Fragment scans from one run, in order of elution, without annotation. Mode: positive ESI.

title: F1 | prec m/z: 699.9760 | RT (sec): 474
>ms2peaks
117.089:7
175.133:6
313.194:12
371.238:6
372.261:6
389.249:15
447.291:21
448.296:7
487.327:8
505.336:19
563.368:8
621.418:7
680.466:6
699.978:100
END

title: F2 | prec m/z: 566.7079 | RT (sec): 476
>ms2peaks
89.061:22
102.068:21
133.086:40
177.110:34
187.096:21
221.140:40
282.278:57
283.175:21
310.311:100
311.314:36
333.189:26
377.212:46
378.217:22
421.235:38
END

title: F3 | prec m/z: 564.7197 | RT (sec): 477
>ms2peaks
89.060:13
133.086:43
177.113:16
281.298:14
282.281:91
284.281:15
299.303:16
310.312:100
311.315:20
327.337:22
333.193:15
377.212:14
471.324:12
513.385:12
END

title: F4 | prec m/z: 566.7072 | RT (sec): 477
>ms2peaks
133.088:15
177.112:10
218.130:9
221.141:18
281.297:31
282.279:58
283.283:32
299.297:13
301.314:9
309.325:16
310.310:100
311.314:26
327.339:19
354.298:9
END

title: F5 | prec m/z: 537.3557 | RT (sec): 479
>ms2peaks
89.059:66
133.087:100
177.112:57
221.144:44
333.191:61
353.185:39
375.197:39
377.215:95
419.229:51
421.242:78
427.303:43
464.251:43
499.364:42
524.267:40
END

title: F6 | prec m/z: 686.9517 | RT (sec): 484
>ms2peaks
89.060:6
133.086:11
144.077:5
166.092:3
177.114:8
221.139:3
283.174:3
289.160:2
333.190:7
377.213:5
419.223:2
421.242:4
613.338:3
686.949:100
END

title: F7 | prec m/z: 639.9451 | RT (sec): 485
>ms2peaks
89.060:42
133.086:100
134.089:12
144.078:14
177.113:80
178.116:11
188.104:11
221.139:25
283.176:17
333.189:36
377.214:36
419.225:15
421.241:26
613.340:12
END

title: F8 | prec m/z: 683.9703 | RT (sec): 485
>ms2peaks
89.061:41
133.086:100
134.089:27
144.077:30
177.109:39
333.194:25
375.194:36
377.212:66
413.295:24
419.232:26
421.238:36
552.349:23
557.413:25
657.363:24
END

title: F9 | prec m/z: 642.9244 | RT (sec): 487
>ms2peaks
89.059:12
133.086:19
166.092:6
177.111:9
283.175:7
333.191:8
334.185:4
377.213:9
421.242:8
455.332:4
527.385:4
613.346:5
640.413:8
642.924:100
END

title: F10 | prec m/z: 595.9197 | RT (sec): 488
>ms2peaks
85.100:14
89.059:55
117.091:13
133.086:100
144.077:23
177.112:82
199.093:12
221.138:23
283.175:17
333.189:37
377.215:36
421.240:22
525.284:13
569.314:18
END

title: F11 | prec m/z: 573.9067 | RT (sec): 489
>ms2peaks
89.059:39
133.086:100
144.078:10
177.112:81
221.139:20
283.174:15
333.189:29
377.215:32
419.225:14
421.240:27
465.267:11
479.245:10
569.314:31
570.315:14
END

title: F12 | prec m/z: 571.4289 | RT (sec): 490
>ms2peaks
89.059:37
133.086:100
177.113:57
221.138:21
283.174:11
333.188:26
377.215:22
419.229:10
421.241:28
422.241:9
441.323:10
469.360:9
501.338:9
569.311:26
END

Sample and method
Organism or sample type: Homo sapiens
Acquired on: maXis
Clinical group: transplant recipients, chronic illness
Treatment: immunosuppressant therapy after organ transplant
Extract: methanol 100%
Side: Right
Method: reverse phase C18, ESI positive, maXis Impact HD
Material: axilla skin swab
Time: lab visit
Dataset: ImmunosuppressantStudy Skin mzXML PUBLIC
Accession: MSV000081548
